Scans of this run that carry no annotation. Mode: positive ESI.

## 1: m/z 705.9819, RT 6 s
644.0121 ... 999
705.9782 ... 463
602.0336 ... 224
645.0135 ... 176
582.0120 ... 69
603.0369 ... 57
685.9652 ... 53

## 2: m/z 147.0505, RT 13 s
84.9604 ... 999
84.0816 ... 832
86.9932 ... 105
86.0980 ... 74
85.0843 ... 65
105.0036 ... 60
70.0652 ... 49
102.9690 ... 42
68.9824 ... 39
88.9532 ... 32
71.9515 ... 24
86.9630 ... 23
134.9460 ... 22

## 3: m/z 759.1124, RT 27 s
622.0284 ... 999
121.0648 ... 397
138.0910 ... 175
623.0334 ... 149
122.0681 ... 44
540.0127 ... 34
139.0937 ... 29

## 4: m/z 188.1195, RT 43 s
84.9595 ... 999
102.9706 ... 120
84.0813 ... 117
176.9775 ... 66
116.9744 ... 47

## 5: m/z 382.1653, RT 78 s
202.0389 ... 999
184.0280 ... 889
220.0496 ... 262
283.0958 ... 146
156.0334 ... 99
174.0446 ... 68
84.9602 ... 61
203.0436 ... 58
185.0319 ... 55
138.0236 ... 53
301.1089 ... 49
221.0544 ... 33
255.1055 ... 30
284.1008 ... 21

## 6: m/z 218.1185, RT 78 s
122.0582 ... 999
137.0607 ... 373
146.0660 ... 237
174.0444 ... 168
156.0340 ... 157
138.0233 ... 156
128.0538 ... 104
84.9611 ... 78
172.0074 ... 76
119.0495 ... 64
192.0545 ... 56
100.0747 ... 48
156.0090 ... 38
141.9979 ... 34

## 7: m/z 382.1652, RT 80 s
202.0386 ... 999
184.0280 ... 957
220.0490 ... 350
283.0963 ... 159
156.0330 ... 81
203.0407 ... 64
174.0440 ... 63
84.9594 ... 57
301.1077 ... 55
138.0228 ... 53
185.0324 ... 40
221.0508 ... 30
284.1010 ... 24
192.0548 ... 24

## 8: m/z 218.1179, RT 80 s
122.0577 ... 999
137.0600 ... 633
156.0332 ... 283
146.0654 ... 272
174.0441 ... 203
138.0224 ... 152
128.0541 ... 148
172.0059 ... 117
100.0768 ... 93
192.0543 ... 86
84.9590 ... 84
119.0497 ... 81
156.0138 ... 63
190.0184 ... 46

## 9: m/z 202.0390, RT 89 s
84.9601 ... 999
156.0344 ... 294
100.0772 ... 169
72.9383 ... 163
118.9437 ... 149
128.9375 ... 144
97.9687 ... 142
113.9628 ... 113
174.0426 ... 104
138.0228 ... 95
101.0772 ... 84
136.9512 ... 68
134.9444 ... 62
90.9492 ... 60

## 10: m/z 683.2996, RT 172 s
683.2977 ... 999
229.1192 ... 802
399.1883 ... 485
455.1900 ... 264
171.0777 ... 145
456.1984 ... 128
552.2432 ... 128
188.0712 ... 113
286.1360 ... 104
398.1617 ... 104
534.2230 ... 103
665.2956 ... 100
400.1880 ... 96
143.0841 ... 95

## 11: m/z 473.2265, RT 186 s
223.0718 ... 999
195.0764 ... 491
187.1086 ... 196
116.0705 ... 107
224.0742 ... 101
322.1388 ... 90
294.1448 ... 85
196.0802 ... 68
86.0973 ... 54
213.0874 ... 52
157.1330 ... 42
183.1133 ... 42
169.0977 ... 39
274.1403 ... 36

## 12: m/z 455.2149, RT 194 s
223.0712 ... 999
195.0765 ... 684
224.0756 ... 173
294.1458 ... 105
116.0713 ... 104
322.1406 ... 86
196.0800 ... 84
136.0757 ... 39
232.1440 ... 34
122.0595 ... 28
167.0830 ... 27
323.1421 ... 26
166.0508 ... 22
86.0954 ... 21

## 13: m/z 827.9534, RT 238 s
228.1354 ... 999
341.2186 ... 376
430.2297 ... 215
558.3240 ... 177
229.1330 ... 124
211.1094 ... 113
559.3273 ... 110
213.1587 ... 103
212.1054 ... 97
569.3273 ... 92
440.2873 ... 87
129.1030 ... 85
827.9567 ... 83
185.1644 ... 80

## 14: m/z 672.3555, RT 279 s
284.1400 ... 999
312.1541 ... 660
243.1352 ... 636
256.1459 ... 565
242.1506 ... 530
330.1667 ... 474
197.1301 ... 428
383.2072 ... 375
231.0981 ... 365
344.1837 ... 325
201.1232 ... 300
260.1611 ... 296
159.0923 ... 273
371.1877 ... 250

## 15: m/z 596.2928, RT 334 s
596.2938 ... 999
594.2753 ... 251
578.2785 ... 127
579.2909 ... 36
521.2586 ... 17
545.2631 ... 15
477.1149 ... 14

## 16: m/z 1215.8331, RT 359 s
823.5391 ... 999
824.5438 ... 524
825.5463 ... 150
805.5276 ... 43
826.5466 ... 33
821.5222 ... 29
841.5521 ... 27
820.5099 ... 26
819.5085 ... 25

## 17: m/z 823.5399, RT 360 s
823.5394 ... 999
805.5292 ... 180
449.2600 ... 135
431.2473 ... 124
806.5300 ... 122
821.5269 ... 82
413.2381 ... 75
467.2690 ... 67
807.5417 ... 42
450.2634 ... 38
465.2489 ... 30
787.5233 ... 29
432.2545 ... 28
429.2414 ... 25

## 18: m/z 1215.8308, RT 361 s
821.5219 ... 999
819.5073 ... 679
820.5111 ... 676
822.5255 ... 532
823.5312 ... 243
825.5255 ... 205
435.2485 ... 173
826.5297 ... 115
824.5357 ... 71
436.2514 ... 57
827.5317 ... 44
837.5162 ... 28
838.5200 ... 26

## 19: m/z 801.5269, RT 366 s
411.2509 ... 999
412.2541 ... 284
413.2645 ... 167
414.2688 ... 38

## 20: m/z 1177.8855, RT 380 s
357.2796 ... 999
358.2827 ... 299
375.2897 ... 208
785.5927 ... 169
786.5958 ... 93
339.2690 ... 71
376.2933 ... 56
359.2856 ... 38
767.5821 ... 34
787.5992 ... 25
393.3003 ... 25

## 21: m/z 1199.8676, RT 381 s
415.2827 ... 999
416.2862 ... 266
807.5751 ... 174
433.2933 ... 129
808.5785 ... 90
417.2894 ... 44
434.2968 ... 35
809.5814 ... 27

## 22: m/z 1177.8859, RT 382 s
357.2796 ... 999
358.2828 ... 290
375.2897 ... 191
785.5925 ... 139
786.5961 ... 75
339.2691 ... 68
376.2932 ... 50
359.2856 ... 36
767.5819 ... 29
393.3000 ... 21
787.5991 ... 20

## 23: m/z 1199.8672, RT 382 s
415.2825 ... 999
416.2858 ... 262
413.2668 ... 188
807.5742 ... 165
433.2930 ... 133
808.5777 ... 85
414.2701 ... 54
417.2891 ... 41
434.2963 ... 35
809.5809 ... 24

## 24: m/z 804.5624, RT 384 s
413.2664 ... 999
414.2702 ... 261
415.2814 ... 192
357.2799 ... 59
410.2575 ... 34
416.2843 ... 31
433.2930 ... 23
410.7603 ... 23

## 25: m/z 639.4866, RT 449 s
357.2324 ... 999
339.2208 ... 832
375.2422 ... 369
639.4891 ... 264
321.2105 ... 260
340.2246 ... 220
358.2358 ... 211
376.2445 ... 66
322.2169 ... 44
377.2396 ... 37
341.2256 ... 32
345.2352 ... 32
358.1849 ... 27
355.2142 ... 20

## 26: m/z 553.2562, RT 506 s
550.6307 ... 999
551.6323 ... 345
553.2549 ... 331
184.8878 ... 44
132.9859 ... 43
283.2705 ... 39

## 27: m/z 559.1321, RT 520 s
559.1315 ... 999
357.0686 ... 93
223.0644 ... 83
283.0518 ... 75
355.0680 ... 44
285.0053 ... 41
281.0532 ... 37
299.0634 ... 32
184.8908 ... 31
225.0539 ... 31
226.0525 ... 31

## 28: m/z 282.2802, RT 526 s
228.8940 ... 999
95.0863 ... 882
88.0748 ... 748
220.8682 ... 586
102.0916 ... 514
215.8927 ... 469
135.1150 ... 435
210.8825 ... 430

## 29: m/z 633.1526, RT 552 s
633.1493 ... 999
355.0718 ... 93
223.0623 ... 52
357.0682 ... 44
137.0549 ... 38
225.0525 ... 31
293.1292 ... 29
281.1385 ... 28
287.0129 ... 28
329.1639 ... 28
123.1203 ... 27

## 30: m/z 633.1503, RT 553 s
633.1491 ... 999
357.0669 ... 66
355.0751 ... 47
225.0555 ... 36
287.0085 ... 32
285.0097 ... 29
286.0114 ... 27
356.0680 ... 26
223.0642 ... 24
357.1517 ... 22
237.1090 ... 21
282.0524 ... 21
137.0588 ... 21
358.0752 ... 20

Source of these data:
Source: Acinonyx jubatus
MS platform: maXis
Time: Pre-transition
Method: C18 positive ESI maXis
Material: feces
Treatment: diet change to new meat diet
Health: healthy
Project: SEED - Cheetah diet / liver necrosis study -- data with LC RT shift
